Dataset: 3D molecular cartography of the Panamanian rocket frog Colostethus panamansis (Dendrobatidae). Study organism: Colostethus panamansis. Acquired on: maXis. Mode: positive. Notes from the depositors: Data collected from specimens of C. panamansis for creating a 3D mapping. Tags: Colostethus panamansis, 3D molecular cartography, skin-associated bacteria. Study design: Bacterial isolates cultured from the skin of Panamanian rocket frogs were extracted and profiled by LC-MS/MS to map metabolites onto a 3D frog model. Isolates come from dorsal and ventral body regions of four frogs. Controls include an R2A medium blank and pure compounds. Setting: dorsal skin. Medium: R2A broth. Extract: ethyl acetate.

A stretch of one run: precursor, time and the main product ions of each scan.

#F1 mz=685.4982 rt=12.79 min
#,Peak m/z,norm. int.
1,164.037,1.00
2,545.550,0.85
3,355.141,0.69
4,683.393,0.65
5,299.109,0.64
6,552.426,0.61
7,355.116,0.58
8,496.371,0.58
9,665.585,0.57
10,239.137,0.57

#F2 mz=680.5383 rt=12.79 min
#,Peak m/z,norm. int.
1,551.413,1.00
2,607.491,0.82
3,495.342,0.78
4,663.555,0.52
5,496.353,0.51
6,552.418,0.36
7,608.486,0.28
8,664.557,0.21
9,439.271,0.14
10,609.483,0.10

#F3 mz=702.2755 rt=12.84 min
#,Peak m/z,norm. int.
1,355.128,1.00
2,359.083,0.49
3,299.104,0.43
4,356.125,0.43
5,223.099,0.42
6,225.081,0.41
7,371.154,0.28
8,285.058,0.20
9,429.158,0.19
10,300.111,0.19

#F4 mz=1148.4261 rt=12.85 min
#,Peak m/z,norm. int.
1,355.127,1.00
2,371.158,0.62
3,429.156,0.46
4,299.108,0.39
5,356.127,0.35
6,445.190,0.34
7,359.084,0.31
8,372.160,0.26
9,430.156,0.25
10,357.122,0.20

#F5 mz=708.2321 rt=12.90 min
#,Peak m/z,norm. int.
1,357.123,1.00
2,372.160,0.64
3,373.154,0.62
4,356.125,0.58
5,358.121,0.55
6,361.079,0.44
7,374.153,0.43
8,225.095,0.40
9,355.124,0.39
10,299.115,0.29

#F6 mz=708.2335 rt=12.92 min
#,Peak m/z,norm. int.
1,357.121,1.00
2,358.119,0.74
3,301.110,0.67
4,356.126,0.65
5,299.110,0.57
6,225.095,0.55
7,360.086,0.55
8,355.122,0.46
9,495.341,0.45
10,361.082,0.40

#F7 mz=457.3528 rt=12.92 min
#,Peak m/z,norm. int.
1,455.402,1.00
2,455.263,0.95
3,116.090,0.95
4,155.141,0.82
5,194.120,0.78
6,109.116,0.72
7,444.167,0.68
8,197.125,0.67
9,235.113,0.67
10,399.381,0.67

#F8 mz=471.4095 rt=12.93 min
#,Peak m/z,norm. int.
1,469.276,1.00
2,339.245,0.51
3,304.276,0.50
4,252.170,0.47
5,303.138,0.45
6,97.079,0.45
7,422.204,0.44
8,193.125,0.42
9,181.113,0.41
10,267.182,0.41

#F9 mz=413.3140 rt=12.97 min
#,Peak m/z,norm. int.
1,291.211,1.00
2,411.257,0.78
3,411.390,0.76
4,194.146,0.63
5,255.141,0.63
6,335.130,0.61
7,355.340,0.60
8,315.052,0.52
9,205.065,0.52
10,142.079,0.49

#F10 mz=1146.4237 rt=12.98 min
#,Peak m/z,norm. int.
1,355.125,1.00
2,371.159,0.65
3,429.153,0.40
4,356.127,0.30
5,299.108,0.29
6,359.086,0.28
7,445.191,0.26
8,430.155,0.23
9,372.161,0.23
10,357.121,0.16

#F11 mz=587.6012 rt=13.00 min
#,Peak m/z,norm. int.
1,270.044,1.00
2,585.523,0.70
3,201.124,0.50
4,387.379,0.50
5,364.108,0.49
6,318.115,0.45
7,300.245,0.43
8,305.183,0.43
9,313.280,0.42
10,207.126,0.42

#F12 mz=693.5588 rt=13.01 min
#,Peak m/z,norm. int.
1,549.577,1.00
2,550.577,0.39
3,551.596,0.23
4,691.456,0.19
5,691.581,0.15
6,676.809,0.11
7,233.209,0.11
8,691.362,0.09
9,175.063,0.09
10,203.164,0.09

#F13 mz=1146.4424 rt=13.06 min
#,Peak m/z,norm. int.
1,355.126,1.00
2,371.161,0.47
3,299.108,0.40
4,429.158,0.38
5,359.085,0.27
6,445.189,0.26
7,356.129,0.25
8,372.161,0.21
9,430.159,0.19
10,373.150,0.17

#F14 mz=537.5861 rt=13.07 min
#,Peak m/z,norm. int.
1,282.324,1.00
2,283.327,0.26
3,299.352,0.20
4,281.335,0.12
5,301.088,0.08
6,535.406,0.06
7,254.289,0.05
8,191.036,0.05
9,307.155,0.04
10,289.250,0.04

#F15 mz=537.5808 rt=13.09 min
#,Peak m/z,norm. int.
1,282.325,1.00
2,299.352,0.28
3,283.325,0.23
4,281.345,0.09
5,123.056,0.06
6,461.335,0.06
7,267.082,0.06
8,501.311,0.04
9,283.080,0.04
10,284.332,0.04

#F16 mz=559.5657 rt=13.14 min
#,Peak m/z,norm. int.
1,320.142,1.00
2,247.178,0.99
3,308.022,0.92
4,299.127,0.85
5,176.098,0.84
6,237.148,0.81
7,233.130,0.80
8,101.075,0.78
9,381.298,0.78
10,128.083,0.77

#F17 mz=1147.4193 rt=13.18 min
#,Peak m/z,norm. int.
1,355.126,1.00
2,371.161,0.64
3,429.158,0.50
4,356.133,0.39
5,299.115,0.34
6,430.152,0.25
7,359.083,0.21
8,446.193,0.20
9,431.153,0.19
10,297.128,0.18

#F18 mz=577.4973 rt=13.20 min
#,Peak m/z,norm. int.
1,365.320,1.00
2,433.398,0.61
3,434.402,0.25
4,426.354,0.15
5,116.054,0.14
6,213.131,0.13
7,235.128,0.13
8,258.305,0.13
9,299.356,0.13
10,246.123,0.12

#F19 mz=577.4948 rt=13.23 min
#,Peak m/z,norm. int.
1,433.399,1.00
2,365.325,0.53
3,434.392,0.22
4,387.278,0.10
5,366.330,0.09
6,337.285,0.08
7,200.201,0.08
8,165.119,0.08
9,234.090,0.08
10,389.105,0.07

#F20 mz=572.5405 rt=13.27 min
#,Peak m/z,norm. int.
1,181.186,1.00
2,163.175,0.92
3,213.216,0.50
4,182.193,0.34
5,107.102,0.32
6,97.116,0.24
7,199.200,0.20
8,125.115,0.17
9,121.121,0.17
10,139.167,0.13

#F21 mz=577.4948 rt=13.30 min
#,Peak m/z,norm. int.
1,433.398,1.00
2,365.325,0.70
3,434.401,0.39
4,366.330,0.14
5,367.332,0.04
6,575.604,0.04
7,107.101,0.04
8,221.183,0.03
9,575.517,0.02
10,98.123,0.02

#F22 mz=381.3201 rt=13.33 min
#,Peak m/z,norm. int.
1,336.282,1.00
2,291.220,0.96
3,337.286,0.45
4,225.187,0.36
5,234.150,0.29
6,175.064,0.29
7,149.080,0.29
8,166.112,0.29
9,292.218,0.27
10,126.110,0.26

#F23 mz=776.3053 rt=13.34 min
#,Peak m/z,norm. int.
1,355.125,1.00
2,299.111,0.58
3,223.099,0.48
4,371.164,0.45
5,359.084,0.30
6,225.077,0.28
7,356.120,0.26
8,373.151,0.25
9,429.152,0.23
10,300.107,0.22

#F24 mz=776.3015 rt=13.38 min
#,Peak m/z,norm. int.
1,355.127,1.00
2,299.107,0.55
3,359.085,0.50
4,356.125,0.34
5,223.097,0.31
6,429.154,0.21
7,371.158,0.21
8,357.126,0.21
9,285.054,0.15
10,167.080,0.15

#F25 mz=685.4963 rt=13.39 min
#,Peak m/z,norm. int.
1,683.442,1.00
2,683.582,0.92
3,609.498,0.90
4,109.120,0.82
5,496.356,0.79
6,498.351,0.79
7,666.566,0.77
8,553.430,0.77
9,160.048,0.72
10,443.846,0.72

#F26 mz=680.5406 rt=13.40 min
#,Peak m/z,norm. int.
1,551.414,1.00
2,495.345,0.82
3,607.487,0.64
4,663.561,0.53
5,439.271,0.42
6,552.424,0.34
7,496.346,0.28
8,608.487,0.25
9,664.559,0.20
10,175.066,0.08

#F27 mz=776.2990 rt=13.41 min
#,Peak m/z,norm. int.
1,355.127,1.00
2,299.109,0.52
3,359.086,0.42
4,356.126,0.34
5,285.054,0.32
6,223.099,0.30
7,371.160,0.25
8,429.154,0.19
9,357.124,0.15
10,360.086,0.13

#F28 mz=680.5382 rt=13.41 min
#,Peak m/z,norm. int.
1,551.416,1.00
2,607.488,0.95
3,495.343,0.91
4,552.419,0.38
5,663.560,0.37
6,608.488,0.30
7,664.568,0.30
8,439.276,0.24
9,496.347,0.24
10,609.487,0.08

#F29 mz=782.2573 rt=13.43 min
#,Peak m/z,norm. int.
1,355.129,1.00
2,361.083,0.87
3,357.123,0.81
4,301.112,0.78
5,356.128,0.76
6,300.112,0.67
7,299.108,0.60
8,358.125,0.42
9,359.085,0.42
10,224.099,0.40

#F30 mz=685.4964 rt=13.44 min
#,Peak m/z,norm. int.
1,497.347,1.00
2,496.353,0.74
3,553.417,0.68
4,552.421,0.57
5,609.496,0.54
6,240.135,0.51
7,164.032,0.48
8,355.137,0.44
9,665.556,0.43
10,379.135,0.43

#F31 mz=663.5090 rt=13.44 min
#,Peak m/z,norm. int.
1,495.345,1.00
2,551.414,0.68
3,552.422,0.39
4,439.276,0.37
5,607.495,0.31
6,496.339,0.26
7,523.553,0.16
8,274.276,0.14
9,383.198,0.12
10,608.490,0.12

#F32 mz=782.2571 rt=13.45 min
#,Peak m/z,norm. int.
1,357.124,1.00
2,355.124,0.84
3,223.098,0.83
4,356.125,0.72
5,299.108,0.51
6,301.106,0.49
7,361.087,0.48
8,300.108,0.45
9,359.086,0.45
10,287.052,0.39

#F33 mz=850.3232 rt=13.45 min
#,Peak m/z,norm. int.
1,355.124,1.00
2,299.108,0.47
3,371.162,0.46
4,356.126,0.27
5,359.083,0.26
6,223.100,0.24
7,285.054,0.20
8,430.160,0.19
9,372.160,0.18
10,429.152,0.18

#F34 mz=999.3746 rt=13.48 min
#,Peak m/z,norm. int.
1,355.127,1.00
2,371.156,0.49
3,299.112,0.34
4,359.088,0.33
5,429.160,0.28
6,356.129,0.27
7,430.154,0.20
8,373.152,0.18
9,357.121,0.16
10,372.159,0.15

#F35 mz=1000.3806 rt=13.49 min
#,Peak m/z,norm. int.
1,355.126,1.00
2,299.109,0.49
3,371.163,0.44
4,356.124,0.34
5,357.126,0.28
6,359.088,0.28
7,429.149,0.26
8,445.190,0.25
9,239.135,0.23
10,223.096,0.20

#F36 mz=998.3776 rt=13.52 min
#,Peak m/z,norm. int.
1,355.126,1.00
2,371.158,0.37
3,299.110,0.31
4,356.128,0.28
5,429.157,0.27
6,359.087,0.19
7,372.158,0.18
8,357.122,0.17
9,360.086,0.12
10,373.147,0.12

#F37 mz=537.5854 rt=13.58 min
#,Peak m/z,norm. int.
1,282.325,1.00
2,283.328,0.24
3,299.355,0.19
4,175.057,0.10
5,268.160,0.09
6,283.150,0.08
7,254.081,0.08
8,295.206,0.08
9,535.418,0.08
10,451.272,0.07

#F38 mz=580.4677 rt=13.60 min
#,Peak m/z,norm. int.
1,577.537,1.00
2,578.535,0.48
3,175.064,0.32
4,380.301,0.29
5,578.744,0.24
6,433.386,0.18
7,299.351,0.17
8,114.080,0.17
9,309.225,0.16
10,274.122,0.15

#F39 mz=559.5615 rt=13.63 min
#,Peak m/z,norm. int.
1,322.286,1.00
2,557.527,0.82
3,202.126,0.74
4,156.072,0.70
5,233.053,0.61
6,251.207,0.58
7,175.059,0.58
8,281.149,0.57
9,501.361,0.56
10,204.097,0.56

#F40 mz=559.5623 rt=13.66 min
#,Peak m/z,norm. int.
1,557.543,1.00
2,332.180,0.75
3,371.171,0.74
4,298.071,0.66
5,248.129,0.65
6,223.098,0.55
7,415.185,0.50
8,207.132,0.49
9,217.139,0.49
10,215.106,0.49

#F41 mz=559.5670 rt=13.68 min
#,Peak m/z,norm. int.
1,557.553,1.00
2,557.318,0.95
3,175.063,0.93
4,357.123,0.73
5,557.599,0.65
6,152.068,0.63
7,557.512,0.63
8,128.132,0.61
9,179.157,0.60
10,520.249,0.59

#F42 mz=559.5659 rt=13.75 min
#,Peak m/z,norm. int.
1,175.056,1.00
2,96.066,0.64
3,271.105,0.62
4,315.199,0.61
5,111.134,0.57
6,289.105,0.57
7,442.257,0.56
8,269.105,0.55
9,301.018,0.52
10,285.039,0.52

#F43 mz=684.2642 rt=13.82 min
#,Peak m/z,norm. int.
1,359.083,1.00
2,429.159,0.57
3,341.072,0.43
4,239.130,0.40
5,355.131,0.38
6,681.383,0.36
7,360.090,0.36
8,167.076,0.34
9,299.109,0.33
10,430.149,0.33

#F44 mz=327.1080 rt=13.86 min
#,Peak m/z,norm. int.
1,175.061,1.00
2,176.062,0.15
3,280.200,0.09
4,157.116,0.08
5,269.225,0.08
6,123.060,0.08
7,275.294,0.07
8,119.069,0.07
9,165.021,0.06
10,176.111,0.06

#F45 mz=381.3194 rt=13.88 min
#,Peak m/z,norm. int.
1,291.216,1.00
2,336.286,0.50
3,234.150,0.32
4,337.286,0.30
5,112.094,0.15
6,279.211,0.15
7,263.184,0.14
8,175.063,0.14
9,126.110,0.14
10,166.106,0.11

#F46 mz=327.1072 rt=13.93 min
#,Peak m/z,norm. int.
1,175.062,1.00
2,281.209,0.11
3,173.111,0.10
4,325.268,0.09
5,282.216,0.08
6,265.210,0.07
7,285.203,0.07
8,112.091,0.07
9,133.011,0.07
10,308.250,0.06

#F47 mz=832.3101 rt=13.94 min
#,Peak m/z,norm. int.
1,355.127,1.00
2,299.109,0.81
3,239.133,0.61
4,415.104,0.41
5,357.122,0.29
6,167.081,0.26
7,359.088,0.24
8,221.121,0.23
9,503.194,0.19
10,356.133,0.19

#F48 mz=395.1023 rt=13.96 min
#,Peak m/z,norm. int.
1,175.063,1.00
2,251.176,0.11
3,336.291,0.11
4,176.072,0.08
5,350.277,0.08
6,134.118,0.07
7,309.225,0.06
8,267.152,0.06
9,268.315,0.06
10,245.168,0.06

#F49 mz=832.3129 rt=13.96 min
#,Peak m/z,norm. int.
1,355.125,1.00
2,299.109,0.54
3,239.133,0.44
4,356.128,0.28
5,359.088,0.24
6,221.121,0.20
7,415.103,0.17
8,429.158,0.16
9,225.077,0.14
10,175.064,0.13

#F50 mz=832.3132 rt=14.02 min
#,Peak m/z,norm. int.
1,355.126,1.00
2,299.110,0.54
3,239.133,0.38
4,356.126,0.31
5,359.085,0.28
6,415.102,0.22
7,167.082,0.21
8,357.125,0.18
9,300.111,0.12
10,281.096,0.12

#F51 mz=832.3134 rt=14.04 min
#,Peak m/z,norm. int.
1,355.126,1.00
2,299.108,0.53
3,239.132,0.45
4,356.128,0.36
5,359.084,0.25
6,415.102,0.17
7,167.082,0.17
8,429.156,0.15
9,357.126,0.15
10,225.078,0.14

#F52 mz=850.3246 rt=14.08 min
#,Peak m/z,norm. int.
1,355.127,1.00
2,175.062,0.39
3,356.127,0.36
4,299.109,0.34
5,359.085,0.31
6,371.161,0.28
7,429.156,0.23
8,357.127,0.21
9,372.160,0.18
10,301.106,0.17

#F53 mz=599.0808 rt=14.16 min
#,Peak m/z,norm. int.
1,175.061,1.00
2,327.135,0.11
3,395.134,0.11
4,311.060,0.07
5,226.988,0.06
6,133.005,0.04
7,193.076,0.04
8,158.992,0.03
9,396.124,0.03
10,309.058,0.02

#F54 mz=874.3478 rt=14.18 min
#,Peak m/z,norm. int.
1,175.062,1.00
2,395.129,1.00
3,311.058,0.83
4,226.989,0.25
5,327.131,0.19
6,479.206,0.13
7,599.130,0.11
8,396.129,0.09
9,531.129,0.07
10,158.989,0.07

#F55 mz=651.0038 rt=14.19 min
#,Peak m/z,norm. int.
1,175.062,1.00
2,311.062,0.62
3,226.988,0.24
4,176.064,0.09
5,243.058,0.07
6,312.063,0.07
7,158.995,0.07
8,648.536,0.03
9,177.068,0.03
10,312.095,0.03

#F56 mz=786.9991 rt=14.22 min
#,Peak m/z,norm. int.
1,311.059,1.00
2,175.062,0.59
3,226.989,0.36
4,447.052,0.12
5,515.053,0.10
6,242.964,0.10
7,243.056,0.06
8,312.066,0.06
9,158.987,0.05
10,379.054,0.04

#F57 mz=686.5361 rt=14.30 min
#,Peak m/z,norm. int.
1,549.575,1.00
2,164.035,0.16
3,545.543,0.15
4,523.554,0.12
5,175.061,0.09
6,643.531,0.09
7,120.985,0.09
8,237.260,0.07
9,547.560,0.07
10,311.308,0.06

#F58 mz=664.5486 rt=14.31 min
#,Peak m/z,norm. int.
1,523.554,1.00
2,524.561,0.27
3,211.236,0.14
4,239.276,0.10
5,525.561,0.09
6,254.288,0.07
7,313.327,0.06
8,175.060,0.04
9,95.101,0.04
10,285.291,0.03

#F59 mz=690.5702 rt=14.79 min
#,Peak m/z,norm. int.
1,549.577,1.00
2,550.581,0.39
3,95.100,0.19
4,551.575,0.13
5,239.272,0.12
6,254.124,0.09
7,280.322,0.09
8,219.241,0.08
9,547.548,0.08
10,311.314,0.08

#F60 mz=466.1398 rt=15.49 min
#,Peak m/z,norm. int.
1,254.127,1.00
2,208.118,0.94
3,236.115,0.45
4,190.102,0.40
5,178.102,0.39
6,162.119,0.11
7,315.973,0.11
8,302.038,0.10
9,263.080,0.09
10,368.260,0.09

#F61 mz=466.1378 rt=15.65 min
#,Peak m/z,norm. int.
1,254.126,1.00
2,208.116,0.80
3,178.099,0.66
4,236.111,0.40
5,190.098,0.33
6,152.081,0.26
7,136.086,0.17
8,255.131,0.17
9,266.070,0.12
10,194.085,0.11

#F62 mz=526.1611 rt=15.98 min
#,Peak m/z,norm. int.
1,152.080,1.00
2,314.157,0.56
3,194.098,0.29
4,278.132,0.20
5,176.083,0.17
6,296.143,0.16
7,218.100,0.12
8,164.081,0.08
9,153.085,0.07
10,135.051,0.06

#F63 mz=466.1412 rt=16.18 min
#,Peak m/z,norm. int.
1,254.130,1.00
2,208.117,0.75
3,178.099,0.63
4,190.102,0.42
5,236.116,0.39
6,152.077,0.35
7,237.124,0.14
8,190.078,0.10
9,144.105,0.10
10,444.089,0.10

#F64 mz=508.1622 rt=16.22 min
#,Peak m/z,norm. int.
1,296.146,1.00
2,152.082,0.61
3,297.148,0.26
4,278.134,0.15
5,153.078,0.13
6,174.067,0.12
7,178.096,0.12
8,123.069,0.11
9,233.122,0.11
10,324.750,0.10

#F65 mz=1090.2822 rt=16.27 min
#,Peak m/z,norm. int.
1,364.125,1.00
2,152.080,0.54
3,727.237,0.25
4,365.122,0.10
5,728.237,0.09
6,386.109,0.08
7,153.084,0.07
8,765.196,0.05
9,686.348,0.05
10,153.064,0.05

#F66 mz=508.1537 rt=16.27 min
#,Peak m/z,norm. int.
1,296.143,1.00
2,152.080,0.49
3,298.158,0.16
4,278.144,0.13
5,156.101,0.10
6,111.945,0.10
7,166.104,0.09
8,339.234,0.08
9,148.066,0.08
10,259.018,0.08

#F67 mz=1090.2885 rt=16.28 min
#,Peak m/z,norm. int.
1,364.121,1.00
2,152.079,0.67
3,727.246,0.39
4,365.127,0.14
5,386.103,0.13
6,748.322,0.08
7,515.202,0.07
8,922.550,0.07
9,516.823,0.07
10,993.139,0.07

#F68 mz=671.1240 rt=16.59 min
#,Peak m/z,norm. int.
1,347.080,1.00
2,623.132,0.19
3,152.080,0.15
4,348.085,0.14
5,622.134,0.13
6,381.059,0.10
7,135.082,0.08
8,249.087,0.08
9,374.138,0.07
10,119.024,0.07

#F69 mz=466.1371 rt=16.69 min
#,Peak m/z,norm. int.
1,254.128,1.00
2,178.098,0.72
3,208.115,0.63
4,190.101,0.43
5,236.115,0.29
6,255.131,0.15
7,347.081,0.14
8,152.076,0.12
9,257.013,0.11
10,369.071,0.10

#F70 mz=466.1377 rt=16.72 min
#,Peak m/z,norm. int.
1,254.130,1.00
2,208.113,0.57
3,178.101,0.56
4,190.102,0.37
5,236.113,0.25
6,255.131,0.17
7,152.077,0.15
8,142.968,0.12
9,192.103,0.10
10,97.039,0.09

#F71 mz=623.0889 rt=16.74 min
#,Peak m/z,norm. int.
1,540.090,1.00
2,478.061,0.36
3,558.103,0.34
4,394.030,0.25
5,476.067,0.24
6,456.055,0.23
7,414.041,0.15
8,416.037,0.13
9,332.004,0.12
10,541.091,0.12

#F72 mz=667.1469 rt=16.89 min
#,Peak m/z,norm. int.
1,622.126,1.00
2,623.126,0.21
3,347.078,0.11
4,152.080,0.10
5,218.170,0.07
6,537.970,0.07
7,658.088,0.06
8,420.949,0.06
9,296.126,0.06
10,484.226,0.06

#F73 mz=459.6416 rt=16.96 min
#,Peak m/z,norm. int.
1,152.078,1.00
2,136.081,0.55
3,112.065,0.29
4,97.043,0.25
5,250.128,0.18
6,347.074,0.11
7,348.127,0.10
8,153.078,0.09
9,137.085,0.08
10,418.258,0.07

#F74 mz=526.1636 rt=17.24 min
#,Peak m/z,norm. int.
1,152.080,1.00
2,314.158,0.37
3,194.097,0.22
4,176.086,0.18
5,296.143,0.10
6,278.131,0.08
7,153.078,0.05
8,213.051,0.05
9,230.097,0.05
10,164.082,0.04

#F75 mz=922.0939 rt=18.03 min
#,Peak m/z,norm. int.
1,169.119,1.00
2,885.323,0.63
3,790.103,0.55
4,534.891,0.53
5,555.760,0.53
6,629.718,0.48

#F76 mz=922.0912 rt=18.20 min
#,Peak m/z,norm. int.
1,614.742,1.00
2,248.039,0.86
3,595.136,0.75
4,436.853,0.60
5,347.132,0.58
6,863.117,0.58
7,262.133,0.57
8,608.064,0.55
9,909.741,0.53
10,389.916,0.52

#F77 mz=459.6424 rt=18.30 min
#,Peak m/z,norm. int.
1,152.079,1.00
2,136.081,0.49
3,112.068,0.39
4,268.147,0.12
5,348.118,0.12
6,153.064,0.12
7,129.120,0.12
8,97.042,0.11
9,444.160,0.09
10,119.049,0.09

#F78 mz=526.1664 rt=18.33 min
#,Peak m/z,norm. int.
1,152.079,1.00
2,314.155,0.61
3,296.145,0.26
4,315.154,0.09
5,153.072,0.08
6,213.050,0.08
7,278.126,0.07
8,136.084,0.06
9,176.081,0.06
10,194.092,0.06

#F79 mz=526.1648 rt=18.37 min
#,Peak m/z,norm. int.
1,152.077,1.00
2,314.156,0.49
3,213.047,0.18
4,296.142,0.17
5,194.095,0.13
6,278.125,0.12
7,249.119,0.10
8,176.080,0.09
9,135.050,0.08
10,152.130,0.08

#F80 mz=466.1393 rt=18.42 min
#,Peak m/z,norm. int.
1,254.129,1.00
2,178.099,0.55
3,208.112,0.38
4,190.098,0.15
5,142.958,0.14
6,236.110,0.11
7,152.079,0.10
8,136.083,0.10
9,103.064,0.08
10,208.152,0.08

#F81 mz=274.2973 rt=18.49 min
#,Peak m/z,norm. int.
1,256.302,1.00
2,102.106,0.89
3,231.181,0.50
4,150.130,0.38
5,234.129,0.37
6,129.089,0.33
7,95.091,0.32
8,106.101,0.31
9,112.065,0.30
10,212.161,0.29

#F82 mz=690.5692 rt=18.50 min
#,Peak m/z,norm. int.
1,549.566,1.00
2,550.571,0.41
3,152.077,0.23
4,551.586,0.18
5,109.113,0.11
6,239.268,0.11
7,616.157,0.09
8,302.146,0.09
9,213.039,0.08
10,280.306,0.07

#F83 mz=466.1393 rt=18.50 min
#,Peak m/z,norm. int.
1,254.124,1.00
2,178.100,0.36
3,190.105,0.25
4,208.112,0.21
5,255.135,0.13
6,270.131,0.12
7,347.205,0.12
8,236.119,0.10
9,248.100,0.10
10,289.219,0.09

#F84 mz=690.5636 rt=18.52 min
#,Peak m/z,norm. int.
1,549.569,1.00
2,550.575,0.40
3,237.252,0.18
4,282.320,0.11
5,219.248,0.10
6,152.082,0.09
7,622.120,0.09
8,551.571,0.08
9,239.273,0.08
10,311.304,0.08

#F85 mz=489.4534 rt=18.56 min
#,Peak m/z,norm. int.
1,444.412,1.00
2,445.422,0.37
3,447.420,0.15
4,446.406,0.09
5,487.453,0.08
6,274.073,0.07
7,99.000,0.07
8,243.152,0.07
9,204.101,0.07
10,171.097,0.07

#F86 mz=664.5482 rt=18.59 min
#,Peak m/z,norm. int.
1,523.547,1.00
2,622.121,0.59
3,524.554,0.35
4,239.275,0.11
5,209.145,0.10
6,525.557,0.10
7,211.231,0.09
8,241.278,0.08
9,217.101,0.07
10,275.174,0.07

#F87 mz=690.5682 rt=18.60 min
#,Peak m/z,norm. int.
1,549.572,1.00
2,550.574,0.31
3,237.256,0.12
4,313.317,0.11
5,551.572,0.10
6,95.101,0.10
7,280.309,0.08
8,311.308,0.07
9,111.134,0.07
10,109.116,0.05

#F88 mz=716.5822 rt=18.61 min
#,Peak m/z,norm. int.
1,575.585,1.00
2,577.603,0.53
3,576.595,0.50
4,578.599,0.22
5,463.183,0.17
6,265.288,0.13
7,311.306,0.13
8,280.305,0.13
9,714.373,0.10
10,213.127,0.10

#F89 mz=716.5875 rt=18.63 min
#,Peak m/z,norm. int.
1,575.588,1.00
2,576.595,0.47
3,577.602,0.43
4,109.118,0.15
5,575.534,0.12
6,578.605,0.11
7,123.134,0.11
8,111.099,0.10
9,308.340,0.10
10,114.123,0.09

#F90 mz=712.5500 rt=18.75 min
#,Peak m/z,norm. int.
1,575.590,1.00
2,549.575,0.37
3,571.552,0.30
4,164.031,0.18
5,149.156,0.16
6,120.982,0.14
7,669.552,0.13
8,280.309,0.11
9,318.168,0.10
10,416.221,0.10

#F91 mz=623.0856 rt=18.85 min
#,Peak m/z,norm. int.
1,540.084,1.00
2,478.060,0.38
3,558.096,0.33
4,476.062,0.27
5,394.028,0.22
6,456.053,0.19
7,414.036,0.19
8,416.031,0.17
9,332.002,0.14
10,352.011,0.12

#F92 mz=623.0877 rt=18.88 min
#,Peak m/z,norm. int.
1,540.084,1.00
2,558.099,0.41
3,478.058,0.35
4,476.061,0.23
5,394.029,0.21
6,456.054,0.20
7,541.087,0.15
8,416.032,0.12
9,414.039,0.12
10,332.003,0.11

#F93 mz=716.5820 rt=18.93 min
#,Peak m/z,norm. int.
1,575.586,1.00
2,577.600,0.55
3,576.589,0.43
4,578.602,0.12
5,265.290,0.09
6,311.300,0.08
7,121.117,0.07
8,308.337,0.06
9,280.301,0.05
10,572.576,0.05

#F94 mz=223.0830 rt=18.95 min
#,Peak m/z,norm. int.
1,209.041,1.00
2,191.031,0.60
3,193.028,0.37
4,207.060,0.29
5,210.047,0.24
6,169.058,0.23
7,162.152,0.20
8,149.051,0.17
9,159.064,0.15
10,151.072,0.14

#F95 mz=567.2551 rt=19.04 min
#,Peak m/z,norm. int.
1,477.274,1.00
2,282.318,0.39
3,311.354,0.30
4,565.267,0.26
5,135.063,0.26
6,299.353,0.24
7,360.097,0.23
8,244.150,0.22
9,221.115,0.22
10,297.967,0.22

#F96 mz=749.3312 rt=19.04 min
#,Peak m/z,norm. int.
1,659.365,1.00
2,604.636,0.50
3,193.075,0.37
4,351.244,0.36
5,657.347,0.35
6,125.079,0.33
7,704.360,0.33
8,439.265,0.29
9,523.596,0.28
10,190.197,0.27

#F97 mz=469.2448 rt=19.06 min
#,Peak m/z,norm. int.
1,123.061,1.00
2,319.168,0.67
3,381.232,0.54
4,323.165,0.52
5,423.260,0.51
6,132.072,0.50
7,307.036,0.48
8,351.127,0.48
9,185.146,0.47
10,371.206,0.46

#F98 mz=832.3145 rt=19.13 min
#,Peak m/z,norm. int.
1,355.122,1.00
2,299.102,0.36
3,239.128,0.28
4,356.122,0.28
5,429.148,0.21
6,281.091,0.18
7,225.077,0.16
8,300.101,0.13
9,503.182,0.13
10,375.126,0.11

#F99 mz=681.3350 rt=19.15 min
#,Peak m/z,norm. int.
1,538.565,1.00
2,591.362,0.99
3,635.352,0.70
4,537.561,0.67
5,592.385,0.56
6,545.353,0.45
7,385.253,0.36
8,622.112,0.32
9,353.173,0.25
10,125.089,0.25

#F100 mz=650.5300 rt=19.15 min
#,Peak m/z,norm. int.
1,509.524,1.00
2,510.526,0.31
3,95.099,0.15
4,648.485,0.12
5,380.260,0.10
6,305.313,0.09
7,511.545,0.09
8,125.150,0.09
9,156.063,0.09
10,245.071,0.08
